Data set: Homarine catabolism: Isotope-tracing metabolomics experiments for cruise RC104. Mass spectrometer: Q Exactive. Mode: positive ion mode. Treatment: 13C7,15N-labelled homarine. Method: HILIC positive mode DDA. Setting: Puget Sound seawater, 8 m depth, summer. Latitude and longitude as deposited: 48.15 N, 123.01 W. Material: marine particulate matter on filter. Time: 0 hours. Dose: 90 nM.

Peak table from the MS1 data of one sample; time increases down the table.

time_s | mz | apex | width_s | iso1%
1053 | 74.0329 | 7.6e3 | 36 | -
1053 | 495.8830 | 7.4e3 | 17 | -
1054 | 198.0092 | 3.9e4 | 43 | -
1056 | 197.9719 | 1.2e4 | 26 | -
1057 | 153.0506 | 8.7e3 | 80 | -
1057 | 374.9619 | 8.4e3 | 27 | -
1057 | 345.9155 | 8.0e3 | 32 | -
1057 | 117.1024 | 7.0e3 | 20 | -
1059 | 219.9892 | 2.1e4 | 340 | -
1059 | 181.1626 | 8.3e3 | 9 | -
1059 | 201.0300 | 6.6e3 | 20 | -
1062 | 156.9826 | 2.5e4 | 41 | -
1062 | 236.0738 | 1.4e4 | 85 | -
1062 | 91.0547 | 1.3e4 | 90 | -
1062 | 229.1990 | 9.3e3 | 111 | -
1062 | 117.0661 | 7.5e3 | 93 | -
1062 | 87.0558 | 7.1e3 | 24 | -
1062 | 359.1383 | 7.1e3 | 23 | -
1062 | 141.1134 | 7.0e3 | 10 | -
1063 | 558.9174 | 9.0e3 | 216 | -
1063 | 642.8871 | 7.5e3 | 78 | -
1065 | 111.5411 | 8.3e3 | 74 | -
1065 | 288.9999 | 7.5e3 | 24 | -
1065 | 361.9191 | 7.2e3 | 21 | -
1066 | 498.9501 | 1.1e4 | 116 | -
1066 | 123.3942 | 1.0e4 | 19 | -
1066 | 123.0553 | 7.6e3 | 38 | -
1066 | 259.0081 | 6.9e3 | 23 | -
1067 | 192.9540 | 7.7e3 | 40 | -
1067 | 319.1136 | 7.6e3 | 33 | -
1069 | 112.0953 | 7.8e3 | 16 | -
1069 | 103.5511 | 7.3e3 | 17 | -
1069 | 127.0866 | 6.6e3 | 13 | -
1070 | 123.0151 | 9.5e3 | 88 | -
1072 | 156.9825 | 2.2e4 | 11 | -
1072 | 269.9738 | 8.7e3 | 66 | -
1072 | 243.0164 | 8.6e3 | 112 | -
1075 | 324.9677 | 8.5e3 | 22 | -
1075 | 394.0064 | 7.6e3 | 41 | -
1076 | 240.9855 | 1.0e4 | 134 | -
1076 | 290.2686 | 6.6e3 | 18 | -
1077 | 241.9987 | 6.9e3 | 26 | -
1077 | 232.1141 | 6.7e3 | 23 | -
1079 | 274.2739 | 1.1e4 | 7 | -
1079 | 253.9522 | 9.4e3 | 251 | -
1079 | 230.0844 | 6.8e3 | 34 | -
1079 | 142.1226 | 6.6e3 | 16 | -
1080 | 237.0008 | 1.4e4 | 120 | -
1080 | 188.9233 | 8.2e3 | 100 | -
1080 | 164.0336 | 7.8e3 | 6 | -
1080 | 518.8920 | 7.5e3 | 21 | -
1080 | 309.9536 | 7.3e3 | 122 | -
1080 | 98.9846 | 7.3e3 | 30 | -
1082 | 150.0267 | 8.1e3 | 55 | -
1083 | 330.9750 | 7.7e3 | 6 | -
1083 | 426.9481 | 7.2e3 | 17 | -
1083 | 500.9476 | 7.0e3 | 36 | -
1083 | 216.0052 | 6.8e3 | 32 | -
1085 | 142.0480 | 1.5e4 | 13 | -
1085 | 115.0602 | 1.0e4 | 50 | -
1085 | 543.9409 | 8.8e3 | 41 | -
1085 | 409.9840 | 7.0e3 | 26 | -
1085 | 358.2009 | 7.0e3 | 17 | -
1086 | 74.5312 | 8.9e3 | 46 | -
1087 | 272.1425 | 2.0e4 | 148 | -
1089 | 642.8874 | 9.0e3 | 21 | -
1090 | 156.9833 | 2.2e4 | 13 | -
1090 | 149.0597 | 7.3e3 | 41 | -
1090 | 374.9619 | 7.0e3 | 68 | -
1092 | 247.9603 | 2.5e4 | 441 | -
1092 | 162.1277 | 8.6e3 | 55 | -
1092 | 183.0807 | 7.1e3 | 41 | -
1093 | 289.9580 | 9.8e3 | 14 | -
1093 | 196.9752 | 8.7e3 | 134 | -
1094 | 225.9840 | 9.3e3 | 90 | -
1094 | 280.9986 | 8.2e3 | 15 | -
1094 | 252.1440 | 7.3e3 | 23 | -
1094 | 145.0971 | 7.3e3 | 14 | -
1094 | 214.9020 | 7.1e3 | 43 | -
1094 | 648.8840 | 6.8e3 | 24 | -
1096 | 123.3942 | 1.2e4 | 14 | -
1096 | 144.0309 | 7.7e3 | 51 | -
1096 | 100.0509 | 7.4e3 | 68 | -
1096 | 345.9156 | 6.7e3 | 25 | -
1096 | 164.6117 | 6.6e3 | 40 | -
1097 | 142.0480 | 1.5e4 | 13 | -
1097 | 222.0240 | 1.4e4 | 30 | -
1097 | 158.9861 | 7.9e3 | 31 | -
1097 | 649.8818 | 7.6e3 | 27 | -
1099 | 439.9939 | 1.4e4 | 41 | -
1099 | 125.0470 | 9.6e3 | 17 | -
1099 | 315.0034 | 9.4e3 | 106 | -
1099 | 294.9786 | 8.7e3 | 77 | -
1099 | 359.1383 | 7.1e3 | 74 | -
1100 | 319.1141 | 1.0e4 | 35 | -
1100 | 642.8870 | 8.4e3 | 42 | -
1100 | 191.9571 | 7.1e3 | 27 | -
1100 | 669.8645 | 6.8e3 | 14 | -
1101 | 226.0530 | 7.6e3 | 28 | -
1101 | 199.0125 | 6.6e3 | 16 | -
1103 | 142.0478 | 1.4e4 | 13 | -
1103 | 343.2952 | 1.0e4 | 235 | -
1103 | 112.0953 | 7.4e3 | 31 | -
1103 | 226.0240 | 6.8e3 | 55 | -
1104 | 140.0818 | 7.8e3 | 20 | -
1106 | 229.0721 | 8.8e3 | 124 | -
1106 | 201.0012 | 8.5e3 | 86 | -
1106 | 178.0825 | 8.0e3 | 27 | -
1106 | 170.0683 | 6.8e3 | 18 | -
1107 | 437.9964 | 2.5e4 | 501 | -
1107 | 83.0392 | 9.4e3 | 23 | -
1107 | 201.0300 | 8.8e3 | 40 | -
1107 | 361.9190 | 7.6e3 | 17 | -
1107 | 109.1015 | 7.4e3 | 10 | -
1107 | 183.1604 | 7.1e3 | 13 | -
1107 | 198.1277 | 6.9e3 | 37 | -
1107 | 331.0105 | 6.7e3 | 13 | -
1108 | 86.0799 | 6.7e3 | 28 | -
1110 | 198.0092 | 3.9e4 | 38 | -
1110 | 454.9603 | 7.0e3 | 45 | -
1111 | 163.5246 | 8.2e3 | 10 | -
1111 | 141.0220 | 6.6e3 | 9 | -
1113 | 244.1906 | 6.8e3 | 28 | -
1114 | 112.0872 | 8.0e3 | 58 | -
1116 | 130.0863 | 2.8e4 | 35 | -
1116 | 308.9902 | 9.6e3 | 211 | -
1116 | 88.0874 | 6.8e3 | 17 | -
1117 | 329.9639 | 9.5e3 | 182 | -
1117 | 74.5312 | 7.2e3 | 33 | -
1117 | 195.1220 | 6.8e3 | 7 | -
1118 | 259.0205 | 7.1e3 | 13 | -
1120 | 132.1020 | 9.4e3 | 138 | -
1120 | 315.9987 | 6.9e3 | 44 | -
1120 | 543.9410 | 6.8e3 | 9 | -
1120 | 142.9962 | 6.6e3 | 14 | -
1121 | 330.9751 | 7.2e3 | 36 | -
1123 | 502.9144 | 1.3e4 | 36 | -
1123 | 183.0349 | 1.1e4 | 21 | -
1123 | 152.1280 | 7.2e3 | 20 | -
1124 | 84.0813 | 3.0e4 | 34 | -
1124 | 128.0707 | 1.4e4 | 34 | -
1124 | 99.0921 | 7.1e3 | 31 | -
1126 | 257.1527 | 7.3e3 | 21 | -
1127 | 169.0470 | 6.8e3 | 7 | -
1128 | 175.1229 | 8.6e3 | 48 | -
1128 | 127.0866 | 8.0e3 | 48 | -
1128 | 178.0824 | 7.6e3 | 17 | -
1128 | 331.0106 | 7.4e3 | 17 | -
1130 | 192.9540 | 9.1e3 | 39 | -
1130 | 164.0337 | 7.6e3 | 5 | -
1131 | 649.8821 | 9.2e3 | 27 | -
1131 | 289.0001 | 7.6e3 | 21 | -
1133 | 137.0559 | 8.4e3 | 11 | -
1133 | 112.0953 | 7.8e3 | 13 | -
1133 | 289.9582 | 7.4e3 | 18 | -
1134 | 243.0163 | 1.0e4 | 20 | -
1134 | 138.9688 | 9.0e3 | 47 | -
1134 | 747.8312 | 8.0e3 | 14 | -
1134 | 117.0661 | 7.5e3 | 21 | -
1135 | 498.9147 | 1.2e4 | 35 | -
1135 | 106.0379 | 9.2e3 | 135 | -
1135 | 142.1226 | 7.3e3 | 50 | -
1135 | 308.9569 | 7.0e3 | 23 | -
1137 | 416.9777 | 1.1e4 | 52 | -
1137 | 495.8829 | 9.6e3 | 24 | -
1137 | 123.0157 | 8.1e3 | 23 | -
1137 | 283.9538 | 7.7e3 | 88 | -
1138 | 62.9824 | 9.8e3 | 286 | -
1138 | 181.9943 | 9.6e3 | 17 | -
1140 | 73.5324 | 4.2e4 | 156 | -
1140 | 142.0479 | 1.7e4 | 21 | -
1140 | 524.8963 | 7.7e3 | 30 | -
1140 | 358.2010 | 7.7e3 | 26 | -
1140 | 200.0447 | 7.5e3 | 60 | -
1141 | 269.9738 | 9.4e3 | 51 | -
1141 | 187.1263 | 7.9e3 | 81 | -
1141 | 289.9840 | 7.6e3 | 26 | -
1141 | 229.0722 | 6.9e3 | 9 | -
1141 | 256.9755 | 6.8e3 | 37 | -
1143 | 512.8947 | 8.2e3 | 96 | -
1143 | 83.0393 | 7.5e3 | 13 | -
1143 | 274.2738 | 7.3e3 | 12 | -
1143 | 141.0222 | 6.8e3 | 29 | -
1144 | 156.9826 | 2.4e4 | 68 | -
1144 | 184.0373 | 1.0e4 | 60 | -
1144 | 125.0470 | 8.9e3 | 40 | -
1144 | 165.0508 | 8.2e3 | 26 | -
1144 | 280.9987 | 7.8e3 | 63 | -
1146 | 226.1588 | 9.1e3 | 113 | -
1147 | 74.0328 | 7.3e3 | 6 | -
1147 | 164.6117 | 6.9e3 | 30 | -
1147 | 86.0799 | 6.8e3 | 28 | -
1148 | 240.9855 | 9.3e3 | 51 | -
1148 | 238.9507 | 7.1e3 | 26 | -
1148 | 118.1228 | 6.8e3 | 12 | -
1150 | 123.0489 | 3.3e4 | 26 | -
1150 | 163.5245 | 7.5e3 | 19 | -
1150 | 268.9770 | 7.2e3 | 34 | -
1151 | 163.0753 | 8.2e3 | 128 | -
1151 | 101.0349 | 7.9e3 | 51 | -
1151 | 169.0470 | 7.1e3 | 23 | -
1153 | 253.9646 | 3.2e4 | 484 | -
1154 | 156.0767 | 1.3e4 | 12 | -
1154 | 105.0743 | 9.5e3 | 144 | -
1156 | 88.1126 | 9.2e3 | 20 | -
1156 | 180.9975 | 8.6e3 | 27 | -
1156 | 315.9985 | 7.1e3 | 26 | -
1157 | 161.0501 | 9.4e3 | 16 | -
1157 | 68.0502 | 9.4e3 | 56 | -
1157 | 558.9174 | 9.0e3 | 111 | -
1157 | 329.9788 | 7.5e3 | 23 | -
1159 | 157.9793 | 3.1e4 | 281 | -
1159 | 131.1179 | 9.4e3 | 73 | -
1159 | 352.2591 | 7.5e3 | 19 | -
1160 | 345.9157 | 8.9e3 | 24 | -
1160 | 259.0204 | 8.8e3 | 26 | -
1160 | 162.1277 | 8.6e3 | 36 | -
1160 | 648.8845 | 8.2e3 | 23 | -
1160 | 283.9538 | 7.8e3 | 23 | -
1160 | 126.0204 | 7.3e3 | 12 | -
1161 | 415.9813 | 9.8e3 | 74 | -
1161 | 269.9738 | 7.6e3 | 20 | -
1163 | 83.0393 | 9.0e3 | 25 | -
1163 | 178.1226 | 8.6e3 | 141 | -
1163 | 226.1801 | 7.5e3 | 70 | -
1163 | 152.1280 | 7.5e3 | 22 | -
1163 | 143.1543 | 6.7e3 | 34 | -
1164 | 119.0398 | 3.7e4 | 95 | -
1164 | 315.0034 | 8.3e3 | 57 | -
1164 | 243.0164 | 7.8e3 | 47 | -
1168 | 74.0329 | 1.1e4 | 28 | -
1168 | 123.0150 | 1.0e4 | 111 | -
1168 | 358.2011 | 6.9e3 | 10 | -
1168 | 256.9755 | 6.7e3 | 31 | -
1170 | 101.0349 | 9.7e3 | 13 | -
1170 | 252.1439 | 7.7e3 | 33 | -
1170 | 213.2815 | 6.7e3 | 13 | -
1171 | 176.1223 | 1.8e4 | 34 | -
1171 | 142.0037 | 9.2e3 | 70 | -
1171 | 468.9050 | 8.1e3 | 24 | -
1171 | 300.9653 | 7.8e3 | 34 | -
1171 | 524.8962 | 7.5e3 | 6 | -
1173 | 128.9536 | 1.4e4 | 58 | -
1173 | 149.0597 | 7.1e3 | 21 | -
1173 | 200.0342 | 6.6e3 | 13 | -
1174 | 198.0092 | 3.0e4 | 16 | -
1174 | 142.0480 | 1.7e4 | 21 | -
1174 | 129.1136 | 1.2e4 | 37 | -
1176 | 178.0825 | 8.3e3 | 23 | -
1176 | 308.9570 | 8.0e3 | 18 | -
1177 | 242.9956 | 8.1e3 | 108 | -
1177 | 268.9771 | 7.2e3 | 11 | -
1177 | 245.0199 | 7.1e3 | 18 | -
1178 | 127.0979 | 3.4e4 | 36 | -
1178 | 115.0603 | 1.3e4 | 14 | -
1178 | 112.0872 | 1.1e4 | 55 | -
1178 | 123.0552 | 9.3e3 | 46 | -
1178 | 112.0953 | 6.9e3 | 21 | -
1180 | 130.0976 | 2.0e4 | 34 | -
1180 | 274.2738 | 9.3e3 | 28 | -
1180 | 544.9377 | 9.1e3 | 41 | -
1180 | 524.8966 | 7.9e3 | 11 | -
1180 | 102.0134 | 7.5e3 | 10 | -
1180 | 295.9780 | 6.8e3 | 19 | -
1181 | 187.1077 | 1.5e4 | 87 | -
1181 | 153.0506 | 8.8e3 | 114 | -
1183 | 123.0316 | 3.2e4 | 50 | -
1183 | 123.0490 | 3.1e4 | 23 | -
1183 | 131.0816 | 1.0e4 | 47 | -
1183 | 409.9840 | 7.1e3 | 27 | -
1183 | 187.1264 | 6.7e3 | 10 | -
1184 | 289.9582 | 8.1e3 | 13 | -
1186 | 286.9853 | 1.0e4 | 50 | -
1187 | 105.0743 | 1.0e4 | 68 | -
1187 | 240.9855 | 9.9e3 | 63 | -
1188 | 229.1990 | 1.1e4 | 58 | -
1188 | 142.0037 | 9.9e3 | 54 | -
1188 | 374.9618 | 6.8e3 | 19 | -
1190 | 290.2687 | 9.4e3 | 12 | -
1190 | 151.1311 | 8.8e3 | 30 | -
1190 | 181.9943 | 8.5e3 | 64 | -
1190 | 283.9538 | 8.4e3 | 26 | -
1190 | 127.0867 | 7.3e3 | 60 | -
1191 | 125.0470 | 1.1e4 | 35 | -
1191 | 123.0656 | 9.9e3 | 51 | -
1191 | 111.5411 | 9.7e3 | 34 | -
1191 | 179.0637 | 7.0e3 | 30 | -
1193 | 158.1540 | 9.4e3 | 182 | -
1193 | 259.0205 | 8.3e3 | 10 | -
1193 | 238.9507 | 6.8e3 | 21 | -
1193 | 102.0666 | 6.8e3 | 23 | -
1193 | 226.0531 | 6.8e3 | 16 | -
1193 | 186.0543 | 6.6e3 | 9 | -
1194 | 77.0392 | 1.3e4 | 84 | -
1194 | 136.9708 | 1.1e4 | 111 | -
1196 | 123.3942 | 1.3e4 | 44 | -
1196 | 167.0614 | 9.4e3 | 84 | -
1196 | 163.5246 | 7.0e3 | 31 | -
1197 | 304.9367 | 1.2e4 | 92 | -
1197 | 289.9841 | 8.5e3 | 23 | -
1197 | 273.9395 | 7.6e3 | 13 | -
1198 | 74.5312 | 7.8e3 | 21 | -
1198 | 128.0707 | 6.9e3 | 14 | -
1200 | 165.0639 | 3.8e4 | 7 | -
1200 | 289.0001 | 9.0e3 | 21 | -
1200 | 354.9775 | 8.9e3 | 58 | -
1200 | 137.0560 | 8.5e3 | 107 | -
1200 | 259.0081 | 8.4e3 | 93 | -
1200 | 495.8832 | 7.1e3 | 11 | -
1201 | 198.0092 | 3.7e4 | 29 | -
1201 | 497.9181 | 1.2e4 | 64 | -
1201 | 123.0553 | 1.0e4 | 16 | -
1201 | 213.2815 | 9.4e3 | 67 | -
1201 | 123.1122 | 8.9e3 | 23 | -
1201 | 214.9020 | 8.4e3 | 61 | -
1201 | 200.0342 | 8.2e3 | 13 | -
1201 | 167.1542 | 8.0e3 | 47 | -
1201 | 181.1627 | 7.7e3 | 14 | -
1201 | 244.1906 | 7.7e3 | 40 | -
1201 | 112.0508 | 7.3e3 | 33 | -
1203 | 132.9659 | 1.7e4 | 25 | -
1203 | 331.0106 | 9.0e3 | 53 | -
1203 | 127.0173 | 7.1e3 | 18 | -
1204 | 81.5211 | 1.1e4 | 28 | -
1204 | 183.0807 | 7.9e3 | 103 | -
1204 | 88.0221 | 7.3e3 | 48 | -
1206 | 524.8965 | 7.7e3 | 16 | -
1206 | 128.1070 | 7.7e3 | 10 | -
1206 | 196.9753 | 7.1e3 | 11 | -
1207 | 91.0296 | 1.7e4 | 66 | -
1207 | 86.0799 | 7.8e3 | 30 | -
1207 | 164.6118 | 7.3e3 | 50 | -
1207 | 203.9556 | 7.1e3 | 16 | -
1208 | 150.0267 | 7.7e3 | 81 | -
1210 | 142.1226 | 7.4e3 | 9 | -
1211 | 156.9826 | 2.8e4 | 66 | -
1211 | 132.1020 | 8.1e3 | 17 | -
1211 | 300.9653 | 7.2e3 | 38 | -
1211 | 384.4027 | 7.1e3 | 16 | -
1211 | 375.1158 | 7.1e3 | 18 | -
1211 | 193.1335 | 6.9e3 | 17 | -
1213 | 188.9233 | 1.1e4 | 118 | -
1213 | 244.9344 | 7.6e3 | 13 | -
1213 | 180.9975 | 7.3e3 | 14 | -
1214 | 257.1528 | 1.1e4 | 96 | -
1214 | 184.0373 | 7.7e3 | 16 | -
1215 | 161.1072 | 1.2e4 | 34 | -
1215 | 142.9963 | 8.3e3 | 44 | -
1215 | 191.9571 | 7.3e3 | 19 | -
1218 | 203.0065 | 1.1e4 | 142 | -
1218 | 81.5211 | 1.0e4 | 20 | -
1218 | 74.5312 | 1.0e4 | 11 | -
1218 | 543.9410 | 9.5e3 | 114 | -
1218 | 200.0342 | 7.7e3 | 13 | -
1218 | 272.1426 | 6.8e3 | 14 | -
1220 | 104.0495 | 1.2e4 | 17 | -
1220 | 83.0393 | 9.4e3 | 45 | -
1220 | 117.1024 | 7.6e3 | 40 | -
1220 | 396.0929 | 7.4e3 | 20 | -
1221 | 198.0092 | 3.6e4 | 44 | -
1221 | 100.0509 | 7.4e3 | 64 | -
1222 | 165.0639 | 4.1e4 | 33 | -
1222 | 95.0859 | 1.1e4 | 19 | -
1222 | 111.5410 | 8.9e3 | 14 | -
1222 | 159.9747 | 8.1e3 | 23 | -
1222 | 178.0824 | 7.1e3 | 31 | -
1224 | 199.9960 | 8.6e3 | 14 | -
1224 | 103.0869 | 8.4e3 | 21 | -
1224 | 125.1074 | 7.9e3 | 17 | -
1224 | 524.8966 | 7.6e3 | 8 | -
1224 | 131.1179 | 7.5e3 | 37 | -
1225 | 242.9956 | 1.1e4 | 34 | -
1225 | 140.0168 | 9.3e3 | 186 | -
1225 | 256.9755 | 8.7e3 | 48 | -
1225 | 345.9157 | 8.2e3 | 20 | -
1225 | 112.0953 | 7.3e3 | 19 | -
1227 | 315.9986 | 8.3e3 | 50 | -
1228 | 158.1539 | 9.9e3 | 20 | -
1228 | 374.9619 | 7.0e3 | 38 | -
1230 | 156.9826 | 2.4e4 | 20 | -
1230 | 642.8870 | 8.3e3 | 23 | -
1230 | 286.9853 | 7.9e3 | 41 | -
1230 | 244.9344 | 7.8e3 | 21 | -
1231 | 239.9847 | 3.3e4 | 482 | -
1231 | 192.9539 | 1.2e4 | 13 | -
1231 | 283.9538 | 8.8e3 | 44 | -
1231 | 122.9693 | 8.1e3 | 20 | -
1231 | 499.9511 | 7.8e3 | 57 | -
1231 | 151.1310 | 7.7e3 | 30 | -
1231 | 145.0970 | 7.7e3 | 17 | -
1231 | 295.9777 | 7.3e3 | 34 | -
1231 | 252.1440 | 6.8e3 | 47 | -
1233 | 90.5263 | 3.0e4 | 19 | -
1233 | 324.9678 | 9.0e3 | 28 | -
1233 | 123.0153 | 8.8e3 | 47 | -
1234 | 123.1122 | 8.2e3 | 19 | -
1235 | 172.1160 | 9.0e3 | 72 | -
1235 | 243.0163 | 8.7e3 | 51 | -
1235 | 98.9890 | 7.9e3 | 16 | -
1237 | 412.9472 | 1.8e4 | 65 | -
